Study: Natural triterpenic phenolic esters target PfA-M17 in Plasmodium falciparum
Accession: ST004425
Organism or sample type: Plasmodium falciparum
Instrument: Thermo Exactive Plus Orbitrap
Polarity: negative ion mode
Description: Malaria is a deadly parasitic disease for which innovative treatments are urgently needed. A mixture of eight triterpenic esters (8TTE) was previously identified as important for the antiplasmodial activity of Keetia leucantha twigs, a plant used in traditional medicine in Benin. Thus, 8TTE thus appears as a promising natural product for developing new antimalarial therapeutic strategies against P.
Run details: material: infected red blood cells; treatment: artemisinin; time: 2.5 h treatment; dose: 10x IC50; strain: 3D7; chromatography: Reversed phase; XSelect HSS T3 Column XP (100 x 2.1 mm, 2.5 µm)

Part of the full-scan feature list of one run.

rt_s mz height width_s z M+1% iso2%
1089 480.343 1.0e6 6 1 27 -
1089 261.170 9.8e5 7 1 18 -
1089 454.326 9.1e5 8 1 30 -
1089 365.244 6.8e5 6 - - -
1090 287.196 2.2e6 7 1 16 -
1090 346.186 5.6e5 6 - - -
1090 512.442 5.4e5 5 1 36 -
1091 569.525 3.3e6 5 1 35 7
1091 345.280 2.8e6 6 1 16 76
1091 484.338 1.9e6 9 1 31 -
1091 332.169 1.6e6 11 1 12 -
1091 443.312 1.5e6 6 1 28 -
1091 256.228 8.6e5 6 1 20 -
1091 366.261 5.8e5 7 - - -
1091 441.296 5.7e5 27 1 31 -
1091 471.306 3.2e6 6 1 22 -
1091 470.322 1.4e6 11 1 29 -
1091 491.348 6.2e5 5 1 29 -
1091 525.426 5.1e5 6 1 31 -
1092 529.348 3.8e6 6 1 29 5
1092 443.385 9.4e5 10 1 27 -
1092 555.327 7.0e5 4 1 30 -
1092 542.452 6.2e5 4 1 34 -
1092 549.463 5.4e5 4 1 37 -
1092 317.207 4.3e6 6 1 16 -
1092 523.338 3.0e6 8 1 31 -
1092 282.244 1.7e6 5 1 14 -
1092 362.218 1.0e6 6 1 17 -
1092 493.364 1.0e6 4 1 24 -
1092 596.463 8.7e5 6 1 32 -
1092 326.214 7.9e5 5 1 19 -
1092 509.431 6.1e5 4 1 39 -
1092 438.285 5.8e5 4 - - -
1092 587.463 5.1e5 4 1 37 -
1093 303.192 1.3e6 7 - - -
1093 369.311 1.1e6 10 1 23 -
1093 453.442 6.0e5 9 1 31 -
1093 512.369 5.6e5 12 1 39 -
1094 284.187 3.5e6 10 1 16 -
1094 255.171 2.2e6 7 1 13 -
1094 593.380 1.1e6 4 1 33 -
1095 457.400 1.0e6 6 1 30 -
1095 357.311 8.1e5 7 1 24 -
1095 411.322 6.3e5 7 1 25 -
1095 417.333 5.7e5 6 - - -
1095 315.192 5.0e5 10 - - -
1096 304.193 9.7e5 4 - - -
1096 527.442 1.6e6 7 1 31 -
1096 513.390 6.6e5 7 1 26 -
1096 468.180 5.2e5 5 - - -
1097 441.333 4.2e6 5 1 24 -
1097 471.343 3.6e6 5 1 26 -
1097 457.364 3.2e6 4 1 29 -
1097 485.359 2.3e6 4 1 26 -
1097 499.447 1.3e6 6 1 28 -
1097 497.359 1.1e6 11 1 31 -
1097 401.301 8.4e5 4 - - -
1097 529.421 7.4e5 10 1 27 -
1097 278.152 5.5e5 6 - - -
1097 348.200 5.1e5 4 - - -
1098 304.176 4.6e6 6 1 17 4
1098 468.343 1.5e6 7 1 30 -
1098 260.150 1.2e6 10 - - -
1098 328.285 1.1e6 6 1 22 -
1098 487.338 1.1e6 8 1 26 -
1098 386.327 9.7e5 7 1 24 -
1098 513.353 7.7e5 28 1 30 -
1098 283.154 7.6e5 12 - - -
1098 489.354 7.5e5 4 1 29 -
1098 481.364 7.1e5 6 1 33 -
1098 484.375 6.1e5 4 - - -
1098 475.353 6.0e5 5 - - -
1098 284.223 3.3e6 10 1 17 -
1098 284.150 1.4e6 10 1 16 -
1098 425.338 1.1e6 6 1 25 -
1098 285.181 1.1e6 6 - - -
1098 506.359 7.3e5 6 1 32 -
1098 353.280 6.4e5 10 - - -
1098 481.400 5.9e5 6 1 26 -
1098 342.301 5.5e5 6 - - -
1098 298.238 5.4e5 6 - - -
1099 421.307 2.0e6 6 1 28 -
1099 368.316 1.6e6 5 1 23 -
1099 279.207 8.6e5 7 - - -
1099 337.285 8.6e5 5 - - -
1099 286.238 1.3e6 8 - - -
1099 455.348 1.2e6 6 1 30 -
1099 412.270 1.1e6 4 1 32 -
1099 483.343 1.1e6 7 1 26 -
1099 442.317 6.9e5 4 - - -
1099 338.233 5.3e5 7 - - -
1100 468.307 3.4e6 4 1 24 24
1100 294.170 1.1e6 6 1 16 -
1100 454.280 1.0e6 7 1 24 -
1100 526.421 9.5e5 4 1 29 -
1100 474.306 5.7e5 6 - - -
1100 482.323 2.4e6 4 1 25 -
1100 469.291 1.8e6 4 1 26 -
1100 332.222 9.8e5 4 - - -
1100 537.354 7.8e5 6 1 27 -
1100 277.131 7.2e5 4 - - -
1100 482.359 6.8e5 5 1 35 -
1100 468.296 6.4e5 4 - - -
1100 530.332 5.2e5 4 - - -
1101 298.165 4.5e6 4 1 16 -
1101 301.212 1.8e6 19 - - -
1101 438.285 1.6e6 4 1 27 -
1101 536.369 1.2e6 6 1 29 -
1101 359.291 9.5e5 8 - - -
1101 543.364 9.3e5 9 1 29 -
1101 452.312 8.6e5 7 1 27 -
1101 550.385 7.6e5 4 1 33 -
1101 345.194 5.3e5 4 - - -
1101 251.176 1.9e6 6 1 15 -
1101 293.187 7.0e5 6 - - -
1101 493.327 6.8e5 19 1 29 -
1102 468.116 1.1e6 6 2 56 -
1103 266.139 2.6e6 5 1 14 -
1103 311.197 2.6e6 6 1 18 -
1103 352.249 2.1e6 5 1 20 -
1103 262.181 5.0e5 4 - - -
1103 937.239 9.5e5 7 1 55 19
1103 440.301 8.6e5 5 1 24 -
1103 459.296 5.8e5 4 - - -
1104 296.222 1.6e6 6 1 19 -
1104 456.296 1.3e6 10 1 26 -
1104 509.322 9.9e5 7 1 27 -
1104 556.358 5.8e5 7 1 28 -
1105 528.353 2.9e6 4 1 27 -
1105 636.494 5.0e5 9 1 36 -
1105 481.327 1.5e6 12 1 31 -
1105 398.309 7.8e5 10 - - -
1105 612.421 6.0e5 6 1 34 -
1106 523.338 2.7e6 5 1 30 -
1106 564.437 6.0e5 8 1 38 -
1106 628.416 4.9e5 4 1 36 -
1107 334.178 2.0e6 5 1 16 34
1107 595.395 1.4e6 5 1 33 -
1107 553.385 7.5e5 6 1 29 -
1107 404.226 7.2e5 6 - - -
1107 567.400 6.6e5 5 - - -
1107 545.380 6.3e5 6 1 25 -
1107 345.247 6.0e5 11 - - -
1107 594.447 5.0e5 7 - - -
1107 397.306 3.3e6 10 - - -
1107 527.369 1.6e6 7 1 30 -
1107 541.384 1.5e6 4 1 23 -
1108 367.296 4.9e6 15 1 23 -
1108 428.312 1.8e6 12 1 26 -
1108 557.379 1.4e6 5 1 26 -
1108 315.264 1.3e6 6 1 18 -
1108 453.369 9.0e5 11 1 32 -
1108 598.442 8.1e5 4 1 29 -
1108 335.210 6.8e5 7 - - -
1108 542.380 5.1e5 6 - - -
1108 314.197 5.0e6 11 1 17 -
1108 270.243 1.8e6 24 - - -
1108 262.121 7.2e5 6 - - -
1108 495.307 6.3e5 5 1 29 -
1109 526.385 1.2e6 9 1 31 -
1110 395.290 3.0e6 11 1 25 -
1110 469.363 1.0e6 13 - - -
1110 485.322 1.0e6 7 1 22 -
1110 360.292 8.1e5 6 - - -
1110 250.181 6.0e5 10 - - -
1111 401.337 9.3e5 11 1 21 -
1111 294.243 8.0e5 8 1 20 -
1111 318.191 6.0e5 6 - - -
1112 368.243 6.8e5 11 - - -
1112 319.215 8.0e5 6 1 19 32
1112 382.307 6.5e5 7 - - -
1113 425.338 2.1e6 6 1 22 -
1113 438.285 1.2e6 4 1 22 -
1113 285.181 1.0e6 6 - - -
1113 444.296 9.7e5 5 1 24 -
1113 283.238 5.4e5 6 - - -
1113 332.163 5.2e5 6 - - -
1113 510.390 1.7e6 8 1 31 -
1113 345.239 1.1e6 17 - - -
1113 331.238 6.0e5 6 1 29 -
1114 370.259 3.3e6 6 1 21 -
1114 567.473 3.2e6 6 1 34 6
1114 581.416 2.3e6 5 1 37 -
1114 525.389 1.9e6 4 1 31 -
1114 583.468 1.0e6 6 1 33 -
1114 619.641 5.3e5 7 2 66 -
1114 493.364 5.0e5 7 - - -
1114 573.406 5.2e6 4 1 34 6
1114 511.374 3.1e6 5 1 32 -
1114 284.150 2.1e6 5 1 16 -
1114 565.421 2.1e6 4 1 39 -
1114 539.369 1.8e6 6 1 25 -
1114 572.410 1.3e6 4 - - -
1114 442.316 8.3e5 6 1 29 -
1114 253.168 6.8e5 5 - - -
1114 498.343 6.1e5 7 - - -
1115 510.343 7.1e5 6 1 29 -
1115 567.437 2.3e6 4 1 34 -
1115 330.191 2.2e6 10 1 21 -
1116 266.176 3.6e6 10 1 16 -
1116 492.332 1.4e6 7 1 23 -
1116 331.223 6.6e5 22 - - -
1117 523.374 2.8e6 4 1 29 -
1117 655.489 7.1e5 4 1 36 -
1118 362.218 2.3e6 12 1 16 -
1118 338.173 8.8e5 6 - - -
1119 529.348 2.1e6 6 1 30 -
1119 328.176 1.7e6 13 1 16 -
1119 346.240 1.7e6 7 1 18 -
1119 269.187 1.5e6 6 - - -
1119 376.233 1.2e6 6 1 19 -
1119 291.171 1.3e6 4 - - -
1119 299.197 1.3e6 8 - - -
1119 566.452 1.1e6 6 1 35 -
1119 352.189 1.1e6 6 - - -
1119 353.048 8.6e5 4 - - -
1119 310.165 7.9e5 22 - - -
1119 497.395 7.4e5 5 - - -
1119 512.322 5.9e5 4 - - -
1119 522.354 5.6e5 12 - - -
1120 306.134 3.8e6 4 1 18 -
1120 294.207 2.0e6 4 1 19 12
1120 267.160 1.6e6 7 1 18 -
1120 439.317 1.2e6 5 1 25 -
1120 369.311 1.0e6 7 1 24 -
1120 280.155 6.8e5 11 - - -
1120 422.290 6.4e5 3 - - -
1120 526.338 6.0e5 4 - - -
1120 354.301 5.2e5 7 - - -
1121 284.186 4.8e6 9 1 17 -
1121 346.276 4.1e6 7 1 18 -
1121 451.353 2.0e6 10 1 29 -
1121 497.431 1.9e6 4 1 30 -
1121 441.332 1.5e6 4 1 24 -
1121 305.186 1.2e6 7 - - -
1121 264.160 1.1e6 5 - - -
1121 345.280 1.0e6 6 - - -
1121 290.177 7.3e5 4 - - -
1121 309.181 7.1e5 4 - - -
1121 328.285 5.0e6 4 1 21 -
1121 456.296 2.3e6 4 1 26 -
1121 325.212 1.3e6 12 - - -
1121 413.301 1.1e6 6 1 27 -
1121 531.400 1.0e6 5 1 28 -
1121 292.155 7.8e5 6 - - -
1121 524.369 7.2e5 12 - - -
1121 589.478 6.7e5 4 - - -
1121 251.176 6.0e5 6 - - -
1122 282.147 4.9e6 4 1 12 32
1122 531.437 3.3e6 4 1 28 -
1122 310.201 2.7e6 6 - - -
1122 475.338 1.9e6 4 1 25 -
1122 350.233 9.3e5 4 - - -
1122 474.354 9.0e5 6 - - -
1122 434.311 6.8e5 3 - - -
1122 302.160 5.9e5 4 - - -
1122 312.181 4.5e6 9 1 18 -
1122 334.223 3.2e6 6 1 17 -
1122 453.333 9.6e5 6 - - -
1122 545.380 5.3e5 8 - - -
1122 374.254 5.2e5 7 - - -
1123 253.144 1.6e6 4 1 18 -
1123 515.369 8.8e5 5 1 25 -
1123 343.223 7.3e5 15 - - -
1123 268.228 5.5e5 6 - - -
1123 279.159 5.1e5 6 - - -
1123 467.312 2.2e6 5 1 32 -
1123 470.322 2.0e6 4 1 27 -
1123 521.358 1.1e6 7 1 39 -
1123 294.218 1.1e6 4 - - -
1123 484.338 1.0e6 7 1 26 -
1123 346.184 9.4e5 6 - - -
1123 524.378 6.8e5 4 - - -
1123 556.395 6.1e5 6 - - -
1123 535.374 5.6e5 5 - - -
1124 481.327 4.6e6 4 1 28 -
1124 312.217 4.2e6 12 1 19 -
1124 304.176 1.6e6 6 1 16 29
1124 464.312 8.3e5 4 - - -
1124 254.212 5.5e5 6 - - -
1124 357.275 2.6e6 6 1 21 -
1124 580.468 1.5e6 7 1 37 -
1124 390.285 7.5e5 4 - - -
1124 303.192 7.2e5 10 - - -
1124 545.452 5.1e5 6 - - -
1125 346.222 4.5e6 6 1 17 -
1125 519.343 2.7e6 4 1 31 -
1125 557.379 2.1e6 6 1 30 -
1125 252.160 1.9e6 27 1 16 -
1125 297.170 1.7e6 6 1 18 -
1125 358.204 1.6e6 10 1 29 -
1125 498.354 1.3e6 5 1 25 -
1125 579.400 1.3e6 7 1 34 -
1125 551.369 8.7e5 8 1 27 -
1125 565.384 7.2e5 7 - - -
1125 536.369 7.0e5 8 - - -
1125 555.364 5.6e5 8 - - -
1126 330.228 2.4e6 7 1 18 -
1126 636.494 1.0e6 6 1 43 -
1126 341.207 9.8e5 7 - - -
1126 290.197 8.5e5 7 - - -
1126 599.390 6.3e5 6 - - -
1126 609.410 6.2e5 5 - - -
1126 575.369 2.6e6 4 1 32 -
1126 554.379 2.0e6 5 1 33 -
1126 613.405 1.7e6 5 1 36 -
1126 402.210 1.5e6 6 1 16 -
1126 592.395 6.6e5 5 - - -
1126 594.411 6.3e5 7 1 36 -
1126 321.217 6.0e5 6 - - -
1127 258.170 3.5e6 7 1 15 -
1127 257.186 3.0e6 6 1 14 -
1127 505.327 1.0e6 6 1 31 -
1127 401.214 7.7e5 6 - - -
1127 482.359 6.0e5 6 - - -
1127 339.301 3.0e6 8 1 21 -
1127 596.427 1.2e6 6 1 32 -
1127 538.385 1.2e6 8 1 29 -
1127 610.405 8.9e5 6 1 35 -
1127 577.385 8.3e5 6 - - -
1127 314.152 8.2e5 6 - - -
1127 293.163 7.3e5 5 - - -
1127 607.395 5.9e5 7 - - -
1127 468.343 5.4e5 9 - - -
1128 467.108 5.1e6 7 2 53 -
1128 301.212 4.2e6 6 1 17 -
1128 935.223 4.2e6 6 1 52 28
1128 328.285 4.1e6 6 - - -
1128 271.202 1.1e6 17 - - -
1128 366.228 9.4e5 10 - - -
1128 277.168 7.0e5 4 - - -
1128 399.358 5.4e5 8 - - -
1128 373.140 7.4e5 5 - - -
1129 370.223 1.7e6 6 1 19 -
1129 377.275 7.6e5 9 - - -
1129 299.149 6.0e5 8 - - -
1129 376.281 5.6e5 9 - - -
1130 318.228 6.4e5 6 - - -
1130 484.374 5.0e5 8 - - -
1130 420.275 1.5e6 5 1 26 -
1131 375.277 2.4e6 10 - - -
1131 383.291 1.5e6 5 1 23 -
1131 373.262 1.2e6 8 1 22 41
1131 255.171 9.6e5 6 - - -
1131 319.215 9.5e5 7 - - -
1131 452.301 8.7e5 4 1 28 -
1131 510.390 7.8e5 7 1 27 -
1131 382.259 7.3e5 6 - - -
1131 368.243 2.6e6 6 1 21 -
1131 441.332 2.2e6 6 1 26 -
1131 329.207 2.0e6 6 1 16 -
1131 400.306 1.1e6 4 1 27 -
1131 342.191 9.0e5 17 - - -
1131 427.353 8.7e5 13 1 23 -
1131 396.275 6.8e5 6 - - -
1131 411.322 5.5e5 13 - - -
1132 354.264 2.8e6 6 1 21 -
1132 479.384 2.0e6 5 1 31 -
1132 426.322 1.7e6 6 1 24 -
1132 438.285 1.1e6 5 1 28 -
1132 471.306 9.3e5 4 1 25 -
1132 428.301 9.1e5 6 - - -
1132 283.238 6.1e5 7 - - -
1132 352.248 5.0e6 6 1 23 -
1132 424.306 4.0e6 6 1 30 -
1132 422.290 2.3e6 5 1 23 -
1132 305.172 1.8e6 4 1 17 -
1132 360.292 1.4e6 5 1 18 -
1132 394.295 9.7e5 6 - - -
1132 439.353 9.1e5 10 - - -
1132 356.280 8.6e5 6 - - -
1132 398.254 8.3e5 6 - - -
1132 398.290 7.0e5 6 - - -
1132 294.207 5.6e5 7 - - -
1132 479.348 5.2e5 9 - - -
1133 298.165 4.7e6 11 1 16 -
1133 439.317 3.2e6 5 1 26 -
1133 408.274 2.1e6 4 1 25 -
1133 399.286 2.0e6 6 1 22 -
1133 368.280 1.3e6 4 1 23 -
1133 437.301 1.1e6 7 1 29 -
1133 440.301 1.1e6 8 1 26 -
1133 427.317 5.2e5 7 - - -
1133 455.348 5.0e5 16 - - -
1133 281.186 1.2e6 6 - - -
1133 317.208 1.1e6 6 - - -
1133 619.641 7.5e5 6 2 63 -
1134 409.306 1.7e6 4 1 28 -
1134 293.187 1.6e6 6 1 17 -
1134 482.359 1.2e6 9 1 30 -
1134 336.194 9.1e5 8 - - -
1134 599.427 8.6e5 5 1 38 -
1134 299.186 6.3e5 6 - - -
1134 340.285 6.0e5 10 - - -
1135 383.254 4.0e6 6 - - -
1135 352.189 3.9e6 4 1 17 33
1135 613.405 1.4e6 5 1 33 -
1135 315.192 9.7e5 5 - - -
1135 254.212 9.6e5 6 - - -
1135 601.478 5.5e5 5 - - -
